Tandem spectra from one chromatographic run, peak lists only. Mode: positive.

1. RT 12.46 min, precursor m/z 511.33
faint (0-5%): 480.717 492.431 451.231 347.077 432.428 476.001 483.782 450.250
moderate (5-20%): 467.296 465.294 501.734 468.365
intense (20-100%): 493.113 494.248 475.077

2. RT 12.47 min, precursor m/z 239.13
moderate (5-20%): 193.044 211.011 178.983 197.148 203.043
intense (20-100%): 221.071

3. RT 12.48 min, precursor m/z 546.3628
faint (0-5%): 527.604
moderate (5-20%): 529.281 511.198 388.223 492.339
intense (20-100%): 528.317 510.337 428.219

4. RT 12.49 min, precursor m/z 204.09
faint (0-5%): 162.095
moderate (5-20%): 176.135 138.006 187.056
intense (20-100%): 186.036 125.997 167.914

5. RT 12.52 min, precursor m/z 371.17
moderate (5-20%): 352.232 335.054 354.143 326.094 327.103 243.122 307.131 311.234
intense (20-100%): 353.045 325.128

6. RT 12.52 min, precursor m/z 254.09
faint (0-5%): 162.112 207.111 195.101 102.017 210.174 87.880
moderate (5-20%): 236.989 114.959 208.113 116.066
intense (20-100%): 236.008 180.000 235.167

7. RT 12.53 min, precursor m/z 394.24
faint (0-5%): 261.187 286.117
moderate (5-20%): 348.046 358.148 358.984 331.073 332.128 362.193 350.121
intense (20-100%): 349.057 376.113 377.014

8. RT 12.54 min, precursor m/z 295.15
faint (0-5%): 237.018 263.061 267.134 276.295 220.945
moderate (5-20%): 249.120 259.089 277.907 230.953 235.017
intense (20-100%): 276.995

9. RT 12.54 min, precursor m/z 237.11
moderate (5-20%): 191.007 192.094 176.972 209.183 193.058 195.021 177.973 173.049 181.043 219.994
intense (20-100%): 219.068

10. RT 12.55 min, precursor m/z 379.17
faint (0-5%): 347.037 334.061 297.201 335.021
moderate (5-20%): 343.010 333.045 360.255 315.032 362.104
intense (20-100%): 361.012

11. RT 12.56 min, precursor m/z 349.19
faint (0-5%): 317.127 295.200 285.299
moderate (5-20%): 172.995 303.044 305.171 313.036 330.157 332.079 287.108 304.056 288.977
intense (20-100%): 331.122 261.079 217.066 154.983

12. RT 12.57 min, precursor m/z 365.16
faint (0-5%): 318.182 337.094
moderate (5-20%): 321.043 301.135 348.038 320.094 260.122 333.070
intense (20-100%): 347.098 346.237 319.096 329.120

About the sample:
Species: Spheciospongia vesparium
Acquired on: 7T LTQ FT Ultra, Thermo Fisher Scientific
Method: reverse phase LC, positive ESI, FT-ICR
Setting: near-shore hard bottom reef
Treatment: exhalent seawater
Material: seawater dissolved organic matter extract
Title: MetaboLights MTBLS281 - GNPS Sponge exhalent seawater contains a unique chemical profile of dissolved organic matter
Accession: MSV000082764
